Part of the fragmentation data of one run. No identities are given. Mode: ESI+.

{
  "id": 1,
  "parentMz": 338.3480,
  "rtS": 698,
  "mzs": [69.0728, 70.0778, 77.0422, 79.0573, 80.0605, 81.0731, 82.0755, 83.0893, 85.1022, 91.0554, 93.0742, 95.0901, 97.0677, 97.1051, 100.0791, 107.0657, 107.0931, 109.1052, 111.0819, 111.1192, 113.1020, 114.0976, 117.0736, 121.1053, 121.1584, 122.1113, 123.1202, 125.1025, 129.1120, 133.1011, 135.1178, 147.0307, 153.1321, 181.1564, 226.2521, 281.0504],
  "intensities": [38, 13, 31, 22, 9, 29, 9, 46, 16, 24, 59, 100, 9, 32, 15, 10, 13, 22, 13, 6, 6, 9, 10, 20, 9, 9, 15, 13, 8, 16, 24, 10, 6, 6, 14, 6]
}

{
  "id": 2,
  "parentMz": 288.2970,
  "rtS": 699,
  "mzs": [70.0668, 79.0051, 86.0617, 86.1006, 88.0791, 89.0807, 102.0510, 102.0965, 102.1040, 106.0887, 107.0915, 109.1024, 118.0821, 119.0937, 138.9495, 147.0084, 148.0891, 157.9679, 165.9364, 172.0901, 192.9878, 198.9187, 202.0822, 204.0101, 211.1130, 231.0863, 249.9850, 250.9706, 260.1470, 270.2867, 272.2816],
  "intensities": [44, 11, 5, 5, 100, 6, 5, 15, 3, 71, 5, 6, 5, 5, 5, 6, 9, 6, 6, 5, 5, 5, 5, 9, 6, 5, 12, 5, 6, 11, 5]
}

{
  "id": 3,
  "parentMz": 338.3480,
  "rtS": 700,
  "mzs": [65.0396, 67.0566, 69.0726, 71.0932, 77.0422, 81.0751, 83.0882, 85.0657, 91.0564, 93.0738, 94.0790, 95.0881, 96.0852, 96.0959, 97.0707, 97.1064, 100.0841, 100.1105, 105.0696, 107.0879, 108.0909, 109.1017, 111.0829, 113.0816, 115.1341, 121.1050, 135.1219, 136.1230, 142.1213, 147.1257, 149.1402, 163.1546, 172.0775, 226.2619, 278.1703, 283.1750],
  "intensities": [8, 27, 38, 7, 11, 73, 98, 8, 36, 63, 8, 100, 16, 11, 7, 43, 12, 11, 26, 35, 19, 62, 10, 9, 8, 56, 13, 20, 29, 19, 14, 7, 7, 8, 7, 12]
}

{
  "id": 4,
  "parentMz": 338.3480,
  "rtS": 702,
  "mzs": [69.0728, 70.0771, 71.0890, 79.0577, 81.0733, 83.0607, 83.0887, 84.0861, 86.0623, 91.0555, 93.0722, 94.0753, 95.0895, 97.0679, 97.1060, 100.0763, 102.0959, 107.0895, 107.0978, 109.1090, 111.0854, 111.1202, 121.1042, 122.1036, 124.1226, 125.0975, 128.1090, 135.1185, 146.9873, 149.1390, 175.1528, 188.0570, 205.1966, 214.2097, 238.2647, 298.3157],
  "intensities": [44, 11, 13, 70, 64, 9, 100, 9, 20, 33, 52, 15, 30, 21, 78, 43, 9, 39, 18, 30, 26, 12, 35, 32, 9, 22, 10, 53, 11, 16, 17, 8, 9, 11, 10, 48]
}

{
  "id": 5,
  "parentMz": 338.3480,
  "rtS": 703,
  "mzs": [67.0574, 68.0594, 69.0727, 77.0433, 79.0562, 81.0752, 82.0782, 83.0497, 83.0893, 85.0684, 85.1031, 86.0637, 91.0602, 93.0738, 95.0909, 96.0874, 97.0692, 97.1063, 100.0777, 107.0882, 109.1068, 111.0772, 114.0962, 116.1038, 121.1047, 133.1050, 135.1214, 139.1153, 149.1295, 158.1592, 242.1096, 259.1805, 298.3176, 299.3105, 299.3332, 322.1327],
  "intensities": [9, 12, 16, 10, 17, 43, 10, 19, 100, 11, 13, 10, 10, 60, 53, 20, 23, 69, 12, 26, 13, 13, 11, 8, 36, 7, 33, 16, 15, 11, 9, 29, 99, 11, 12, 14]
}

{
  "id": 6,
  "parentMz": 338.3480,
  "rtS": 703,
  "mzs": [67.0576, 69.0730, 77.0442, 78.0467, 79.0571, 81.0766, 82.0681, 83.0893, 91.0573, 93.0738, 95.0899, 97.0674, 97.1038, 98.1071, 100.0774, 102.0943, 105.0727, 107.0874, 108.0908, 109.1063, 111.0821, 111.1161, 114.0969, 121.1048, 122.9156, 124.8903, 126.1151, 131.0683, 135.1202, 139.1156, 147.1230, 149.1412, 153.1298, 191.1834, 298.3168, 299.3212],
  "intensities": [15, 56, 17, 14, 49, 46, 9, 42, 13, 95, 63, 18, 60, 14, 13, 17, 11, 46, 13, 16, 31, 8, 19, 40, 7, 6, 6, 7, 40, 18, 7, 9, 8, 10, 100, 54]
}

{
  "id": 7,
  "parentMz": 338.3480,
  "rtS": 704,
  "mzs": [67.0588, 69.0741, 72.0854, 77.0440, 79.0552, 81.0730, 82.0715, 83.0872, 85.1041, 86.0703, 88.0778, 93.0725, 95.0878, 97.0687, 97.1057, 100.0785, 100.1144, 102.0997, 105.0751, 107.0854, 111.0845, 111.1189, 114.0961, 116.1089, 121.1056, 125.0986, 125.1070, 135.1205, 147.1249, 149.1306, 154.1664, 165.1676, 281.0573, 297.3352, 298.3162, 299.3195],
  "intensities": [7, 25, 9, 15, 20, 41, 14, 68, 8, 8, 7, 40, 51, 19, 34, 22, 7, 8, 11, 7, 7, 8, 20, 12, 20, 10, 13, 13, 8, 18, 8, 10, 8, 11, 100, 23]
}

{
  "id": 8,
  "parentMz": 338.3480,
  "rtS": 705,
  "mzs": [69.0727, 71.0875, 77.0391, 79.0581, 80.0592, 81.0730, 83.0899, 84.0841, 85.1067, 86.0582, 91.0616, 93.0749, 95.0879, 95.0961, 97.0682, 97.1031, 98.1071, 100.0790, 100.1198, 107.0876, 108.0930, 109.1054, 111.0833, 111.1176, 114.0925, 121.1064, 122.1096, 128.1086, 135.1209, 139.1150, 144.1399, 198.2299, 265.0132, 279.2213, 298.3167, 299.3184],
  "intensities": [23, 9, 7, 25, 12, 35, 32, 7, 24, 8, 9, 43, 23, 14, 14, 32, 7, 12, 12, 45, 8, 15, 11, 31, 7, 25, 9, 7, 8, 8, 11, 12, 7, 8, 100, 15]
}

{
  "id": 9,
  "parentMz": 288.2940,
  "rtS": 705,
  "mzs": [57.0727, 69.0735, 70.0681, 71.0855, 79.0611, 80.0154, 85.0992, 86.0576, 88.0795, 89.0768, 93.0714, 102.0969, 105.0694, 106.0891, 107.0893, 121.0359, 129.0791, 132.0735, 139.9659, 146.0765, 147.1222, 148.1330, 151.1303, 154.0902, 156.9666, 157.9602, 178.0844, 198.9239, 210.2274, 244.2757, 244.2860, 256.9477, 270.2905, 271.2853, 273.1437, 288.2965],
  "intensities": [5, 10, 62, 14, 13, 5, 19, 5, 100, 5, 8, 21, 10, 90, 6, 6, 6, 10, 6, 7, 5, 23, 13, 6, 8, 5, 5, 5, 6, 6, 6, 6, 12, 6, 6, 36]
}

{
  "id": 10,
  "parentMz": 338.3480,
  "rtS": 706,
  "mzs": [67.0585, 69.0678, 71.0877, 72.0846, 77.0418, 79.0560, 81.0708, 83.0902, 85.1055, 86.0640, 91.0574, 93.0729, 94.0772, 95.0519, 95.0903, 97.0675, 97.1066, 98.0741, 99.1021, 100.0756, 102.0998, 107.0875, 108.0933, 109.1041, 111.0836, 111.1212, 121.1032, 135.1234, 139.1175, 142.1257, 146.0814, 149.1371, 177.1655, 296.3097, 298.3159, 299.3137],
  "intensities": [30, 12, 19, 23, 12, 30, 34, 30, 12, 22, 33, 70, 18, 9, 62, 52, 67, 12, 20, 27, 34, 43, 11, 40, 29, 25, 35, 37, 20, 18, 8, 30, 11, 9, 100, 41]
}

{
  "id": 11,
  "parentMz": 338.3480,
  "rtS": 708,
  "mzs": [65.0398, 67.0529, 67.0696, 69.0714, 77.0416, 79.0583, 81.0718, 82.0729, 83.0873, 86.0625, 87.0688, 93.0723, 94.0756, 95.0880, 97.1042, 100.0832, 100.1167, 107.0870, 108.0937, 109.1043, 111.0852, 111.1188, 114.0914, 115.1217, 121.1029, 128.1109, 133.1022, 135.1181, 149.0920, 149.1339, 155.1109, 179.0221, 207.2113, 296.3120, 298.3167, 299.3138],
  "intensities": [7, 11, 8, 28, 13, 60, 44, 11, 66, 16, 8, 32, 13, 100, 41, 16, 25, 33, 10, 65, 23, 23, 15, 10, 31, 11, 8, 24, 7, 18, 8, 7, 7, 15, 27, 7]
}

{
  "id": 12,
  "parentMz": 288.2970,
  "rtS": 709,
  "mzs": [70.0668, 71.0886, 83.0853, 88.0790, 89.0810, 93.0658, 100.9528, 104.0644, 105.0723, 106.0884, 108.0929, 109.1080, 115.0029, 122.0765, 122.9701, 133.0187, 149.0870, 205.0200, 222.0730, 243.1927, 244.2683, 244.2895, 248.9885, 248.9993, 250.9675, 252.9428, 265.1798, 269.2786, 270.2866, 271.2870, 273.1683],
  "intensities": [37, 8, 11, 77, 5, 23, 11, 6, 6, 100, 7, 5, 5, 6, 5, 16, 15, 8, 5, 5, 12, 5, 5, 13, 6, 5, 6, 5, 15, 17, 9]
}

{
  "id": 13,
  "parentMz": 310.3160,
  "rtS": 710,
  "mzs": [57.0753, 70.0736, 71.0933, 72.0480, 72.0899, 73.0492, 74.0533, 81.0732, 83.0895, 85.1017, 91.0566, 92.0604, 93.0759, 95.0849, 97.0672, 97.1041, 100.0776, 105.0701, 107.0910, 114.0943, 128.1102, 131.0500, 133.0173, 135.1191, 137.9695, 142.1323, 144.0460, 144.1398, 148.0878, 156.1410, 156.1598, 224.9094, 226.2104, 256.2667, 268.2988, 284.2619],
  "intensities": [2, 2, 3, 100, 5, 7, 2, 3, 7, 2, 4, 2, 6, 5, 2, 2, 19, 4, 5, 12, 10, 2, 2, 2, 2, 2, 7, 2, 5, 5, 4, 4, 2, 4, 2, 2]
}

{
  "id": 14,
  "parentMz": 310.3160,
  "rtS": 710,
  "mzs": [55.0575, 72.0479, 74.0536, 88.0205, 95.0840, 95.0960, 97.0650, 97.1030, 101.0800, 105.0724, 107.0873, 114.0926, 114.1003, 116.1115, 118.9568, 121.0988, 121.1074, 128.1103, 132.0814, 135.0606, 135.1268, 156.1319, 158.0754, 161.1003, 171.1620, 176.1435, 184.1755, 185.1794, 209.8721, 212.0127, 216.9392, 230.0195, 233.1130, 252.9070, 256.9189, 295.1429],
  "intensities": [3, 100, 5, 3, 3, 3, 5, 4, 3, 5, 10, 3, 4, 3, 4, 3, 3, 7, 4, 3, 3, 4, 3, 3, 3, 18, 3, 3, 3, 3, 3, 11, 3, 3, 10, 3]
}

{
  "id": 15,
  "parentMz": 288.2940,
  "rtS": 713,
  "mzs": [70.0595, 70.0651, 70.0699, 88.0783, 89.0791, 96.1279, 97.1035, 102.0930, 106.0900, 108.0723, 118.9762, 120.0824, 132.9834, 139.9601, 141.0711, 145.0088, 150.9156, 151.0014, 152.9899, 156.9686, 157.9783, 158.9601, 176.9849, 179.0649, 201.1149, 205.0227, 214.9706, 234.1600, 248.9982, 250.9748, 252.1920, 263.0815, 270.2922],
  "intensities": [16, 16, 19, 100, 6, 5, 5, 10, 92, 7, 15, 6, 12, 5, 8, 6, 6, 5, 5, 6, 7, 5, 6, 9, 8, 5, 5, 5, 5, 6, 5, 5, 24]
}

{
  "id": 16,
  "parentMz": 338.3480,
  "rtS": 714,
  "mzs": [67.0573, 69.0713, 72.0850, 73.0530, 79.0540, 81.0739, 83.0559, 83.0892, 86.0987, 91.0540, 93.0712, 95.0889, 97.0719, 97.1027, 100.1152, 101.0754, 107.0786, 107.0891, 109.1078, 111.0839, 111.1229, 119.0863, 121.1049, 122.1060, 124.1254, 125.1014, 135.1180, 137.1275, 141.9852, 147.0836, 153.1324, 173.0543, 177.0806, 196.0971, 227.1032, 228.2386],
  "intensities": [18, 18, 12, 12, 60, 72, 12, 82, 15, 42, 74, 100, 11, 77, 26, 24, 15, 41, 23, 17, 11, 10, 50, 14, 8, 26, 11, 15, 21, 16, 12, 12, 9, 13, 9, 10]
}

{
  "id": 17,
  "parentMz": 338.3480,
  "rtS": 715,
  "mzs": [67.0561, 69.0718, 72.0455, 79.0570, 81.0742, 82.0665, 83.0517, 83.0893, 85.1079, 86.0636, 91.0544, 93.0729, 95.0887, 97.0673, 97.0752, 97.1054, 98.0742, 100.0784, 107.0895, 111.0861, 111.1166, 112.0856, 112.1162, 114.0959, 121.1076, 122.1070, 125.0995, 135.1278, 144.1369, 147.1190, 149.1342, 165.1776, 181.1630, 222.9561, 303.3067, 308.8787],
  "intensities": [28, 66, 13, 65, 60, 10, 20, 47, 12, 18, 38, 65, 67, 34, 12, 100, 7, 21, 33, 63, 17, 7, 35, 12, 28, 11, 12, 11, 11, 8, 8, 15, 9, 13, 16, 8]
}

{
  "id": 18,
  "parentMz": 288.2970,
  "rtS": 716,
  "mzs": [70.0695, 85.1077, 88.0789, 89.1083, 93.0738, 102.0968, 106.0900, 107.0674, 107.0808, 107.0935, 108.0890, 121.0988, 124.0868, 133.0514, 138.9552, 139.9573, 146.0113, 157.9727, 175.0280, 182.0123, 185.1458, 205.0171, 207.0390, 211.0174, 225.0078, 226.0999, 226.2660, 242.2469, 245.2673, 248.9934, 251.0416, 254.9400, 270.2817, 272.3082, 273.0920, 288.2965],
  "intensities": [35, 14, 100, 5, 4, 30, 64, 6, 5, 4, 5, 4, 4, 4, 5, 4, 10, 4, 4, 4, 6, 4, 10, 4, 5, 6, 5, 5, 6, 13, 9, 7, 10, 4, 7, 90]
}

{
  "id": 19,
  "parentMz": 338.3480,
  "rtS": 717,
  "mzs": [57.0690, 69.0356, 69.0734, 72.0861, 77.0397, 79.0583, 81.0738, 82.9154, 83.0878, 86.0630, 88.0808, 91.0539, 91.0609, 93.0726, 94.0788, 95.0883, 97.0692, 97.1041, 100.0835, 100.0911, 107.0875, 108.0954, 111.0812, 113.1206, 114.0965, 121.0284, 122.1143, 135.1140, 135.1272, 149.1328, 153.1281, 212.2401, 250.9680, 252.0834, 294.9512, 296.1678],
  "intensities": [6, 7, 59, 13, 21, 32, 49, 7, 100, 21, 6, 14, 19, 90, 11, 75, 22, 48, 10, 22, 38, 12, 19, 11, 10, 13, 6, 10, 7, 18, 6, 11, 7, 6, 10, 7]
}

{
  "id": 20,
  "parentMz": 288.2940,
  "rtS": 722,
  "mzs": [70.0684, 71.0854, 88.0786, 102.0950, 106.0914, 109.0265, 137.0901, 156.9815, 166.1027, 171.0491, 178.0788, 178.0898, 178.9693, 179.0065, 187.1912, 191.0829, 200.0330, 205.0163, 222.9723, 242.2578, 243.1101, 254.9416, 270.2695, 270.2973, 288.2956],
  "intensities": [35, 4, 67, 4, 81, 4, 5, 4, 5, 5, 4, 4, 4, 5, 5, 4, 12, 4, 5, 5, 4, 5, 32, 5, 100]
}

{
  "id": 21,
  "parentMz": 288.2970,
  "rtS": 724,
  "mzs": [57.0724, 62.0805, 70.0676, 71.0728, 79.0589, 81.0740, 85.1040, 86.0614, 88.0784, 102.0956, 103.0920, 104.1040, 106.0718, 106.0902, 107.0889, 108.0898, 108.1460, 120.0827, 123.0819, 145.0106, 185.2008, 189.0794, 191.0910, 200.0109, 200.0300, 203.1583, 205.0112, 212.0711, 212.1137, 244.2702, 252.9468, 262.1235, 270.2794],
  "intensities": [8, 6, 54, 16, 5, 7, 5, 8, 100, 28, 5, 5, 11, 80, 5, 5, 7, 10, 5, 10, 5, 5, 5, 5, 12, 10, 5, 5, 5, 17, 5, 7, 21]
}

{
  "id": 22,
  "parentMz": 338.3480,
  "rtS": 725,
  "mzs": [67.0594, 69.0727, 77.0430, 79.0561, 81.0744, 83.0890, 84.0927, 85.1048, 91.0559, 92.0595, 93.0745, 95.0905, 96.9597, 97.0666, 97.1036, 100.0766, 107.0901, 108.0825, 109.1076, 111.0847, 114.0940, 121.1060, 123.1199, 125.0960, 135.1257, 135.9023, 136.1252, 153.1324, 155.1361, 161.0999, 167.1483, 169.1325, 170.0869, 210.2290, 266.2930, 296.3328],
  "intensities": [26, 18, 45, 24, 88, 48, 19, 18, 26, 24, 59, 100, 8, 53, 60, 27, 34, 12, 27, 9, 20, 64, 12, 9, 12, 9, 10, 16, 12, 27, 19, 7, 13, 9, 7, 14]
}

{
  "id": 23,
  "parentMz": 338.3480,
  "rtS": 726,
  "mzs": [55.0577, 69.0736, 79.0582, 79.0692, 81.0722, 83.0510, 83.0874, 85.1055, 91.0581, 91.0774, 92.0672, 93.0731, 95.0879, 96.0921, 97.0684, 97.1058, 98.0967, 100.0799, 105.0715, 107.0884, 109.1061, 110.0756, 110.1077, 111.0822, 121.1029, 122.1078, 123.1212, 125.0966, 128.1091, 139.1191, 143.0528, 149.1351, 163.1464, 197.0897, 248.9968, 267.0168],
  "intensities": [12, 34, 36, 7, 48, 10, 94, 12, 42, 11, 14, 100, 50, 12, 50, 44, 7, 33, 7, 52, 30, 20, 27, 28, 48, 7, 11, 12, 38, 14, 7, 33, 16, 14, 11, 16]
}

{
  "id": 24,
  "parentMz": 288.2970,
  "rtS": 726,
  "mzs": [70.0681, 72.0894, 84.0540, 85.1073, 88.0785, 88.8888, 89.0901, 91.0569, 93.0772, 102.0951, 104.0772, 105.0754, 106.0880, 107.0935, 107.9836, 108.0692, 119.0905, 123.9236, 148.0956, 150.0498, 151.1282, 155.0827, 175.1541, 176.9713, 184.0895, 201.9682, 205.0163, 226.2658, 245.2748, 247.0320, 248.9964, 250.9706, 270.2886, 271.2854, 273.8955, 288.2984],
  "intensities": [52, 4, 7, 5, 100, 7, 4, 4, 4, 23, 4, 8, 92, 4, 14, 4, 4, 4, 6, 6, 5, 4, 6, 6, 4, 10, 9, 5, 5, 4, 7, 4, 7, 5, 4, 51]
}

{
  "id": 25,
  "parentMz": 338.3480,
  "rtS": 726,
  "mzs": [55.0559, 55.0624, 67.0571, 69.0726, 71.0869, 77.0387, 79.0572, 81.0711, 83.0889, 84.0898, 86.0594, 86.0989, 91.0565, 93.0745, 95.0897, 96.0829, 97.0694, 97.1047, 98.1032, 100.0777, 103.0655, 107.0880, 109.1039, 111.0838, 114.0947, 117.0678, 117.0754, 121.1066, 123.1198, 135.1162, 153.1348, 227.1065, 238.2182, 254.2994, 296.3522, 298.3128],
  "intensities": [12, 10, 35, 43, 10, 13, 38, 65, 59, 20, 8, 13, 38, 100, 85, 7, 86, 80, 47, 32, 16, 50, 27, 34, 18, 12, 10, 21, 14, 40, 8, 8, 8, 8, 14, 8]
}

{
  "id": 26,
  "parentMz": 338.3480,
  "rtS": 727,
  "mzs": [67.0617, 69.0733, 72.0861, 77.0419, 79.0567, 81.0734, 83.0895, 86.1017, 88.0780, 91.0490, 93.0702, 94.0787, 95.0906, 97.0604, 97.0662, 97.0711, 97.1012, 97.1119, 100.0802, 100.1158, 105.0715, 107.0892, 109.1025, 111.0790, 111.1190, 121.0981, 123.1210, 124.1170, 125.1044, 126.1044, 135.1207, 149.1327, 163.1485, 181.1632, 258.1274, 296.3353],
  "intensities": [22, 36, 29, 12, 57, 42, 100, 12, 14, 15, 64, 11, 31, 48, 13, 32, 14, 18, 27, 28, 14, 70, 19, 23, 22, 19, 33, 14, 11, 14, 12, 39, 11, 11, 10, 12]
}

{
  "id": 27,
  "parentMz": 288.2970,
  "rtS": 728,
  "mzs": [70.0674, 71.0768, 81.0772, 85.1063, 86.1109, 88.0777, 102.0944, 103.0977, 106.0897, 106.1339, 107.0948, 121.9175, 122.1006, 124.0890, 128.0555, 142.0810, 143.0900, 147.1244, 148.0893, 163.9853, 169.1134, 180.9717, 188.9935, 198.1815, 202.1557, 202.9296, 206.0219, 207.0155, 222.9509, 226.8267, 247.0087, 248.9904, 250.9751, 261.0899, 270.2857, 271.2928],
  "intensities": [21, 3, 2, 3, 3, 100, 6, 4, 48, 4, 3, 3, 5, 3, 5, 6, 2, 2, 2, 4, 2, 4, 3, 2, 3, 3, 5, 3, 6, 3, 3, 3, 5, 9, 21, 8]
}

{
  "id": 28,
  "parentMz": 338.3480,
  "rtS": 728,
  "mzs": [56.0617, 65.0409, 69.0748, 72.0499, 79.0570, 81.0737, 82.0770, 83.0899, 84.0882, 86.0649, 91.0604, 93.0714, 94.0649, 94.0793, 95.0886, 97.0644, 97.1048, 100.0759, 100.1177, 107.0896, 109.1062, 110.1091, 111.0839, 121.1037, 122.1035, 125.1002, 128.1082, 135.1206, 149.1431, 177.1599, 185.1402, 215.0991, 226.2457, 234.7293, 238.2584, 265.0250],
  "intensities": [7, 9, 56, 17, 42, 37, 10, 100, 7, 20, 14, 34, 10, 10, 58, 58, 39, 10, 13, 52, 39, 15, 20, 20, 9, 12, 20, 33, 7, 25, 11, 10, 9, 7, 7, 10]
}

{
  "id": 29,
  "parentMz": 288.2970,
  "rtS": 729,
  "mzs": [57.0709, 57.0756, 68.0568, 70.0086, 70.0659, 70.0721, 71.0917, 72.0477, 85.1106, 88.0794, 89.0752, 101.0804, 102.0927, 105.0151, 106.0512, 106.0897, 107.0869, 115.0570, 124.0860, 139.9552, 150.0755, 178.9683, 192.9834, 195.0932, 196.9742, 198.9147, 203.0091, 205.0217, 248.9820, 249.9981, 250.9713, 270.2841, 271.2894, 272.2843, 280.9393, 288.2946],
  "intensities": [5, 3, 3, 4, 29, 7, 7, 3, 4, 100, 12, 4, 21, 3, 5, 81, 3, 4, 3, 4, 5, 4, 8, 13, 3, 3, 4, 3, 3, 5, 4, 13, 5, 4, 4, 36]
}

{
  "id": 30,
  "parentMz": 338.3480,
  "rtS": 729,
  "mzs": [71.0909, 72.0474, 73.0475, 77.0433, 79.0557, 80.0611, 81.0721, 83.0884, 85.1059, 86.0975, 91.0610, 93.0734, 95.0903, 97.0667, 97.1065, 100.0763, 100.1175, 105.0741, 107.0874, 109.1025, 111.0848, 111.1183, 112.1241, 114.0997, 121.1028, 122.1116, 123.1153, 125.0977, 128.1018, 131.0856, 135.1188, 149.1291, 149.1418, 153.1296, 163.1387, 281.0502],
  "intensities": [28, 11, 18, 21, 41, 13, 100, 25, 11, 29, 9, 56, 72, 88, 86, 21, 23, 19, 61, 40, 30, 17, 11, 14, 24, 19, 25, 10, 10, 15, 44, 11, 52, 15, 15, 13]
}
